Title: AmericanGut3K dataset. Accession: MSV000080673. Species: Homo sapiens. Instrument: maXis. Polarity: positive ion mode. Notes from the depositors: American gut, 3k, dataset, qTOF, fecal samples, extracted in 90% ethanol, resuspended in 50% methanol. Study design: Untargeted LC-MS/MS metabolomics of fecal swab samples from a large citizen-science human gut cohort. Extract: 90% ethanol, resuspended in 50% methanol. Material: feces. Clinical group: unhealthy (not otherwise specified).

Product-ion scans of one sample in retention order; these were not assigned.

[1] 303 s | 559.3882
89.0600 = 3.1
133.0867 = 4.9
171.1383 = 100.0
172.1418 = 12.0
177.1112 = 3.3
303.2142 = 1.1
541.3573 = 21.5
542.3620 = 6.0
543.3632 = 1.3
559.3877 = 14.8

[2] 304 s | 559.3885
89.0598 = 4.8
133.0858 = 5.2
171.1382 = 100.0
172.1413 = 9.3
177.1125 = 3.1
215.1640 = 1.3
303.2168 = 1.8
541.3588 = 24.9
542.3622 = 5.9
543.3649 = 1.5
559.3879 = 14.4

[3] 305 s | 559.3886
89.0603 = 4.6
133.0867 = 5.3
171.1383 = 100.0
172.1415 = 11.6
173.1443 = 1.3
177.1123 = 2.4
215.1616 = 1.0
303.2163 = 2.0
541.3585 = 25.1
542.3607 = 7.5
543.3665 = 1.5
559.3882 = 16.0

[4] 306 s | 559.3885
89.0605 = 4.6
127.1118 = 1.3
133.0864 = 4.7
171.1380 = 100.0
172.1424 = 12.4
177.1124 = 1.8
303.2169 = 1.5
541.3581 = 17.8
542.3639 = 5.2
543.3679 = 1.1
559.3877 = 11.2

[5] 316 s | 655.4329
98.9834 = 13.7
147.1130 = 12.7
292.2051 = 9.1
325.2521 = 64.6
326.2545 = 13.7
335.2445 = 15.6
343.1335 = 24.9
353.2474 = 16.0
355.1915 = 8.7
357.1446 = 13.1
358.1490 = 9.6
371.2574 = 100.0
372.2606 = 26.4
389.2706 = 43.8
390.2761 = 15.6
475.2222 = 10.4
653.2741 = 15.6
655.4337 = 16.8

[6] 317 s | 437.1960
101.0594 = 4.6
113.0599 = 5.6
136.0838 = 12.1
163.1335 = 4.8
173.0044 = 4.8
173.0987 = 4.8
197.0281 = 4.8
282.1413 = 7.3
301.1899 = 5.4
303.1325 = 5.6
394.2960 = 6.0
409.1254 = 5.4
409.1595 = 6.0
424.1856 = 6.9
432.1751 = 9.0
433.1478 = 7.9
435.2694 = 5.6
437.1933 = 100.0

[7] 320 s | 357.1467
87.0438 = 6.6
109.1020 = 5.6
151.1059 = 3.8
187.1535 = 4.4
191.0587 = 5.4
225.1291 = 5.2
249.1558 = 5.4
259.1190 = 5.0
283.2624 = 6.4
313.1814 = 4.4
315.1846 = 6.4
321.2049 = 6.6
331.1959 = 5.0
332.1944 = 7.8
333.1969 = 5.6
335.3827 = 4.6
355.2519 = 6.8
357.1471 = 100.0

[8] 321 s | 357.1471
91.0542 = 10.5
95.0184 = 7.0
174.0608 = 7.0
179.1457 = 8.3
197.0618 = 8.3
213.1616 = 7.6
215.1822 = 7.3
222.9797 = 9.5
228.1727 = 7.6
242.1544 = 5.7
267.1438 = 8.9
283.1657 = 10.5
314.2971 = 6.7
323.2415 = 6.7
332.1936 = 7.0
339.2255 = 8.9
355.2677 = 10.5
357.1450 = 100.0

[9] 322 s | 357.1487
91.0537 = 6.0
93.0686 = 7.4
107.0724 = 8.9
107.9506 = 5.4
119.0827 = 7.1
121.1001 = 6.0
149.1397 = 6.3
177.0113 = 7.7
185.0273 = 6.6
223.1650 = 10.9
235.1560 = 6.6
277.2108 = 6.3
299.2577 = 6.9
305.2231 = 8.0
311.2066 = 6.3
314.1937 = 9.1
341.0819 = 5.7
357.1441 = 100.0

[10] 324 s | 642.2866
184.1192 = 27.2
185.1587 = 23.0
199.1467 = 62.1
257.1877 = 33.6
259.1700 = 19.6
323.2634 = 21.7
330.2065 = 23.8
331.2120 = 22.1
401.1876 = 17.9
521.2342 = 56.6
523.2476 = 20.4
579.2812 = 43.0
581.2407 = 24.7
582.2515 = 28.1
605.4181 = 20.0
639.3004 = 89.4
640.3018 = 49.4
642.2844 = 100.0

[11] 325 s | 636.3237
91.0528 = 14.5
100.0835 = 15.1
119.0852 = 19.5
143.0842 = 19.2
159.1191 = 24.7
177.1161 = 13.1
199.1481 = 100.0
200.1548 = 22.4
257.1892 = 30.8
259.1721 = 40.4
260.1711 = 14.0
317.2083 = 14.0
557.2872 = 33.4
558.2880 = 18.0
559.2750 = 59.0
560.2818 = 15.1
579.2801 = 18.0
634.3553 = 16.3

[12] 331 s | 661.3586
133.0871 = 16.4
157.1033 = 7.6
188.1595 = 8.6
197.0963 = 8.6
221.2323 = 7.6
244.1669 = 15.1
262.0547 = 7.8
330.2001 = 16.4
335.1642 = 100.0
339.2865 = 9.2
349.1261 = 10.2
349.1821 = 42.8
353.1844 = 17.8
471.2865 = 8.6
512.2944 = 9.4
554.4078 = 7.6
556.5733 = 8.6
659.3946 = 8.6

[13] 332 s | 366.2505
91.0534 = 12.0
141.0925 = 3.3
149.0946 = 5.9
150.0251 = 6.7
171.1378 = 100.0
172.1371 = 27.6
173.1811 = 4.9
180.9817 = 6.5
199.1724 = 5.7
229.1059 = 3.3
303.2071 = 6.9
305.1811 = 4.7
323.1699 = 5.1
327.1877 = 5.1
328.1964 = 4.5
329.2049 = 7.3
345.2065 = 16.3
349.2305 = 4.3

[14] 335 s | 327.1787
79.0542 = 7.6
81.0691 = 9.6
91.0549 = 7.6
95.0520 = 8.2
103.0562 = 8.2
104.8959 = 11.0
125.1266 = 7.1
157.0038 = 5.5
179.1819 = 5.7
185.0253 = 12.6
199.0385 = 5.0
211.1073 = 6.9
265.1229 = 7.3
269.1434 = 6.4
273.1681 = 5.5
287.9680 = 6.6
299.1630 = 5.0
327.1824 = 100.0

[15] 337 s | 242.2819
95.0843 = 6.3
123.1231 = 9.8
142.1588 = 12.5
186.2206 = 3.8
189.0389 = 5.6
224.1757 = 5.8
242.2848 = 100.0

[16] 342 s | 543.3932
89.0593 = 4.3
133.0854 = 3.3
177.1116 = 1.4
199.1695 = 100.0
200.1734 = 13.7
201.1758 = 1.2
331.2489 = 1.7
525.3643 = 17.0
526.3658 = 4.6
527.3696 = 1.1
543.3951 = 8.2

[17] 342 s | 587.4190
89.0604 = 4.6
133.0867 = 3.7
177.1147 = 1.8
199.1695 = 100.0
200.1729 = 11.7
201.1750 = 1.2
331.2501 = 1.8
569.3904 = 14.0
570.3926 = 4.0
571.3929 = 1.1
587.4189 = 8.7

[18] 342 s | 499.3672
89.0600 = 3.4
133.0856 = 2.7
177.1119 = 1.7
199.1694 = 100.0
200.1733 = 12.7
201.1723 = 2.3
331.2486 = 1.1
481.3366 = 17.1
482.3386 = 5.2
499.3651 = 4.9

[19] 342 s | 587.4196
89.0601 = 4.7
133.0866 = 5.2
177.1119 = 2.0
199.1694 = 100.0
200.1727 = 11.7
201.1757 = 1.8
569.3895 = 20.8
570.3928 = 5.2
571.3934 = 1.2
587.4203 = 17.3

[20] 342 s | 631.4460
89.0600 = 5.5
133.0858 = 5.2
177.1123 = 1.9
199.1696 = 100.0
200.1729 = 11.6
201.1758 = 1.3
613.4147 = 9.6
614.4193 = 3.5
631.4448 = 13.9

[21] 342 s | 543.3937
89.0601 = 3.7
133.0860 = 3.3
177.1118 = 2.0
199.1696 = 100.0
200.1731 = 12.1
201.1770 = 1.1
221.1365 = 1.2
331.2486 = 1.1
525.3643 = 15.8
526.3688 = 5.2
527.3679 = 1.1
543.3909 = 7.4

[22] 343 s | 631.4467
89.0603 = 4.5
133.0858 = 5.8
177.1116 = 3.2
199.1694 = 100.0
200.1729 = 13.4
201.1757 = 1.2
221.1376 = 1.4
243.1967 = 1.1
331.2448 = 1.1
613.4157 = 17.3
614.4177 = 6.1
615.4199 = 1.6
631.4458 = 24.2

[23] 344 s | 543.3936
89.0602 = 4.3
133.0871 = 4.6
177.1094 = 1.2
199.1696 = 100.0
200.1731 = 14.8
201.1766 = 1.4
331.2467 = 1.2
525.3619 = 17.3
526.3656 = 5.2
543.3964 = 7.8

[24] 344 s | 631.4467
89.0609 = 5.0
133.0861 = 5.1
177.1118 = 2.5
199.1697 = 100.0
200.1733 = 12.2
201.1754 = 1.4
331.2451 = 1.7
613.4175 = 16.6
614.4178 = 5.0
615.4237 = 1.5
631.4465 = 23.7

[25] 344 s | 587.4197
89.0604 = 5.2
133.0861 = 4.1
177.1131 = 2.0
199.1698 = 100.0
200.1730 = 13.3
569.3896 = 11.3
570.3921 = 4.1
571.3956 = 1.0
587.4205 = 12.0

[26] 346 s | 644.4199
89.0608 = 15.3
103.0406 = 7.7
133.0874 = 4.6
145.1029 = 9.4
199.1693 = 100.0
200.1746 = 17.2
227.1979 = 5.9
287.2013 = 3.8
325.2899 = 4.4
511.2593 = 6.2
525.3015 = 9.1
531.1652 = 4.1
561.3978 = 5.5
569.3161 = 4.1
591.3747 = 5.0
627.3955 = 15.3
629.4008 = 4.7
644.4269 = 54.6

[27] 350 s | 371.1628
81.0722 = 9.0
83.0868 = 5.3
130.0832 = 7.7
147.0639 = 6.3
160.0168 = 6.5
171.1167 = 5.6
191.1435 = 7.7
242.2848 = 5.6
302.8778 = 9.0
312.1890 = 9.2
328.2004 = 10.7
329.2015 = 8.0
336.3186 = 5.6
346.2101 = 5.8
369.1522 = 6.8
369.2209 = 6.5
369.4500 = 6.1
371.1651 = 100.0

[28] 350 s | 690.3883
121.1021 = 10.2
159.1065 = 9.9
187.0923 = 10.2
199.1744 = 19.2
221.1159 = 12.7
243.1550 = 11.1
315.2006 = 10.8
349.1830 = 100.0
350.1817 = 14.6
350.2085 = 11.5
363.2012 = 16.4
371.1735 = 14.9
538.1686 = 13.3
571.2979 = 10.5
639.4750 = 12.7
687.3734 = 14.2
687.4144 = 12.1
688.4828 = 16.4

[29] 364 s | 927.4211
137.0962 = 7.9
159.1190 = 9.4
185.1312 = 9.4
209.1357 = 13.0
251.1839 = 8.9
313.2786 = 9.4
625.3434 = 13.0
627.3479 = 9.9
745.3726 = 8.9
747.3717 = 10.3
805.4069 = 8.1
807.3795 = 12.3
826.5516 = 8.4
865.4114 = 15.3
867.4207 = 19.2
925.4388 = 79.8
925.5621 = 11.1
927.4150 = 100.0

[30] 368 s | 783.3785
145.0992 = 15.7
171.1177 = 10.7
177.1114 = 11.3
245.1899 = 20.5
481.3051 = 13.6
541.3130 = 27.9
543.2894 = 21.7
581.2158 = 12.2
663.3319 = 26.7
723.3503 = 17.5
768.4620 = 12.2
779.3765 = 16.9
779.8146 = 11.3
780.3970 = 14.2
781.1469 = 13.1
781.4039 = 88.1
781.4913 = 30.3
783.3853 = 100.0
